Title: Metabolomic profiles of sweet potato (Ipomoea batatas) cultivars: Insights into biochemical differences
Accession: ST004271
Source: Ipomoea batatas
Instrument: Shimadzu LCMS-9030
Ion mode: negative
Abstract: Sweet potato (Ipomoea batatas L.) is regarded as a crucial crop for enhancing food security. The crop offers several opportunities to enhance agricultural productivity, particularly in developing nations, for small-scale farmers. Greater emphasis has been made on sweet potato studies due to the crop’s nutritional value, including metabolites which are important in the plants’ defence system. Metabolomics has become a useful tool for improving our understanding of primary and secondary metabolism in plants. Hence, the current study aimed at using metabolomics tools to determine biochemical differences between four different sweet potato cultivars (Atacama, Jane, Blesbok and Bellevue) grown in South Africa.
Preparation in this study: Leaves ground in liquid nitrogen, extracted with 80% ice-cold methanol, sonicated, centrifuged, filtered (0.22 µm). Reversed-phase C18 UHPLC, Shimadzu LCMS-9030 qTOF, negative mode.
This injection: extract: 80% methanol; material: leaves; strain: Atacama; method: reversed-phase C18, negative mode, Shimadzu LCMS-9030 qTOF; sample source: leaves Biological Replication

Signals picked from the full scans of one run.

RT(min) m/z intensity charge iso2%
4.30 842.0419 3.2e3 - -
4.30 305.0701 1.8e3 - -
4.30 991.3235 1.0e3 - -
4.30 410.4478 9.8e2 3 -
4.30 782.1137 3.4e3 - -
4.30 281.1067 1.9e3 - -
4.30 611.1839 1.6e3 - -
4.30 921.2234 1.3e3 - -
4.30 410.5257 9.9e2 - -
4.31 580.2133 3.5e3 - -
4.31 622.2107 1.7e3 - -
4.31 410.3305 1.0e3 - -
4.31 617.2170 2.0e3 - -
4.31 843.0399 1.7e3 - -
4.31 409.4510 1.4e3 - -
4.31 689.3173 1.1e3 - -
4.31 991.2483 1.1e3 - -
4.31 391.1980 9.9e2 - -
4.31 967.2324 9.8e2 - -
4.32 621.2527 2.7e3 - -
4.32 305.0669 2.4e3 - -
4.32 589.3239 1.5e3 - -
4.32 512.9647 1.2e3 - -
4.32 329.9937 1.1e3 - -
4.32 907.3045 1.1e3 - -
4.32 696.3256 2.4e3 2 -
4.32 543.1633 1.6e3 1 -
4.32 493.0789 1.4e3 - -
4.32 622.2221 1.2e3 - -
4.32 409.3770 1.0e3 - -
4.32 743.2590 2.8e3 - -
4.32 475.1531 1.8e3 - -
4.32 947.1343 1.4e3 - -
4.32 903.6663 1.2e3 1 -
4.32 921.2148 1.1e3 - -
4.32 407.1761 9.8e2 - -
4.33 574.0389 1.3e3 - -
4.33 711.3599 1.2e3 - -
4.33 842.2031 1.1e3 - -
4.33 622.2586 1.0e3 - -
4.33 621.2205 2.8e3 - -
4.33 709.3465 1.8e3 - -
4.33 531.2823 1.5e3 - -
4.34 329.0050 4.1e3 - -
4.34 511.1828 3.0e3 - -
4.34 578.2870 2.3e3 - -
4.34 439.1527 1.5e3 - -
4.34 744.2619 1.3e3 - -
4.34 712.2717 1.2e3 - -
4.34 325.0722 2.2e3 1 -
4.34 721.1382 1.6e3 - -
4.34 581.2168 1.2e3 - -
4.34 573.0362 3.5e3 - -
4.34 565.2353 1.9e3 1 -
4.34 512.0994 1.7e3 - -
4.34 209.1182 1.4e3 - -
4.34 571.2257 1.3e3 - -
4.34 793.2436 1.2e3 - -
4.35 382.0657 4.2e3 - -
4.35 380.9935 2.3e3 - -
4.35 900.2100 2.3e3 - -
4.35 477.1806 1.8e3 - -
4.35 494.2145 1.6e3 - -
4.35 557.2019 1.6e3 - -
4.35 387.2031 1.2e3 - -
4.35 674.2915 1.0e3 - -
4.35 699.2699 1.0e3 - -
4.35 567.2581 1.1e3 - -
4.35 625.1415 1.1e3 - -
4.35 490.2808 2.3e3 - -
4.35 434.2124 1.4e3 - -
4.35 697.3277 1.4e3 - -
4.36 711.2675 2.4e3 - -
4.36 467.1948 1.6e3 - -
4.36 669.2785 1.4e3 - -
4.36 575.0410 1.1e3 - -
4.36 395.1389 3.1e3 1 -
4.36 505.2303 2.4e3 - -
4.36 399.1793 1.9e3 - -
4.36 535.1230 1.3e3 - -
4.36 417.2137 1.2e3 - -
4.36 659.2617 1.1e3 - -
4.36 137.0238 1.0e3 - -
4.37 899.2065 4.1e3 - -
4.37 673.2895 2.2e3 - -
4.37 687.2334 1.6e3 - -
4.37 629.1927 1.1e3 - -
4.37 355.0869 1.0e3 - -
4.37 841.2014 1.9e3 - -
4.37 901.2134 1.2e3 - -
4.37 453.2283 1.1e3 - -
4.37 369.1688 3.0e3 - -
4.37 624.1377 1.1e3 - -
4.38 583.2179 1.2e3 - -
4.38 363.0950 1.0e3 - -
4.38 611.1188 9.9e2 - -
4.38 493.2263 2.4e3 - -
4.38 664.2712 1.9e3 - -
4.38 387.1079 1.5e3 - -
4.38 355.0883 1.1e3 - -
